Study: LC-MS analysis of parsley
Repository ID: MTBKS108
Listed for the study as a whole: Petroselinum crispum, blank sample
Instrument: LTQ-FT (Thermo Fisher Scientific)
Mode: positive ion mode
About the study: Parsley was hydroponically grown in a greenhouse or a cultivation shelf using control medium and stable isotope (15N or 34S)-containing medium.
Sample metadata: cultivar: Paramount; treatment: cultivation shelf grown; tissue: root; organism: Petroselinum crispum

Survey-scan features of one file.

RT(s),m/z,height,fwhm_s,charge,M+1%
558,192.061,3.2e4,8,-,-
562,267.013,8.1e4,8,-,-
562,691.128,4.9e4,10,-,-
564,241.998,4.6e4,10,-,-
566,309.974,3.3e4,12,-,-
568,425.308,4.2e4,13,-,-
568,368.599,3.7e4,15,-,-
568,327.984,3.7e4,14,-,-
570,538.935,6.2e4,12,-,-
570,400.938,3.4e4,10,-,-
570,395.959,3.3e4,12,-,-
572,552.897,1.2e5,15,-,-
572,691.113,1.1e5,15,-,-
572,552.904,6.9e4,27,-,-
572,552.885,6.7e4,15,-,-
572,789.840,6.6e4,13,-,-
572,502.636,6.4e4,15,-,-
572,921.473,5.0e4,15,-,-
575,614.338,8.9e4,13,-,-
575,552.915,7.7e4,13,-,-
575,197.040,4.5e4,19,-,-
575,310.975,2.9e4,22,-,-
577,192.061,6.9e4,29,-,-
577,327.985,5.3e4,28,-,-
577,400.938,4.9e4,8,-,-
577,630.433,3.3e4,14,-,-
579,309.974,6.5e4,26,-,-
579,491.275,4.9e4,24,-,-
579,610.888,4.8e4,12,-,-
581,552.859,8.7e4,12,-,-
581,553.431,4.9e4,10,-,-
581,613.887,4.6e4,42,-,-
581,394.906,4.0e4,16,-,-
583,502.610,1.1e5,10,-,-
583,789.803,9.4e4,8,-,-
583,368.583,6.6e4,7,-,-
583,667.909,4.1e4,35,-,-
585,453.947,7.4e4,25,-,-
585,460.731,3.9e4,17,-,-
585,396.960,3.9e4,34,-,-
585,448.260,3.9e4,19,-,-
585,725.401,3.3e4,12,-,-
587,426.953,1.1e5,48,-,-
587,566.929,7.3e4,34,-,-
587,672.910,4.8e4,11,-,-
587,524.904,3.9e4,38,-,-
587,726.865,3.7e4,6,-,-
587,495.939,3.1e4,22,-,-
587,605.919,3.0e4,22,-,-
589,709.906,7.0e4,36,2,55
589,481.943,6.5e4,27,-,-
589,358.482,5.0e4,12,-,-
589,490.943,4.9e4,30,-,-
589,634.250,4.4e4,17,-,-
589,585.892,4.4e4,17,-,-
589,482.943,4.2e4,15,-,-
589,552.930,4.1e4,35,-,-
589,448.539,4.1e4,43,-,-
589,681.907,3.9e4,22,-,-
589,563.541,3.4e4,20,-,-
589,559.016,3.4e4,24,-,-
590,641.882,1.2e5,31,-,-
590,502.631,1.0e5,30,-,-
590,394.929,8.2e4,20,-,-
590,395.960,7.3e4,26,-,-
590,400.939,6.0e4,27,-,-
590,397.957,5.5e4,34,-,-
590,565.930,5.1e4,38,-,-
590,394.935,4.4e4,17,-,-
590,595.923,4.2e4,14,-,-
590,767.393,3.7e4,12,-,-
590,574.443,3.6e4,20,-,-
590,304.969,3.3e4,16,-,-
590,372.944,3.1e4,21,-,-
590,497.440,3.0e4,14,-,-
590,267.019,2.9e4,20,-,-
592,242.999,6.7e4,23,-,-
592,596.924,6.5e4,16,-,-
592,567.429,5.3e4,35,-,-
592,491.929,4.3e4,42,-,-
592,558.597,4.1e4,19,-,-
592,868.842,3.7e4,22,-,-
592,494.973,3.3e4,10,-,-
592,867.846,2.9e4,10,-,-
594,197.040,7.3e4,50,-,-
594,540.933,6.1e4,42,-,-
594,960.959,5.7e4,37,-,-
594,268.014,5.0e4,25,-,-
594,954.878,4.4e4,14,-,-
594,402.474,4.3e4,11,-,-
594,629.936,4.1e4,30,-,-
594,870.841,3.6e4,21,-,-
594,514.919,3.4e4,30,-,-
594,352.999,3.0e4,28,-,-
595,502.608,1.2e5,22,-,-
595,789.804,1.2e5,14,-,-
595,192.061,1.2e5,25,-,-
595,394.910,1.1e5,16,-,-
595,425.286,6.8e4,39,-,-
595,710.906,5.9e4,25,-,-
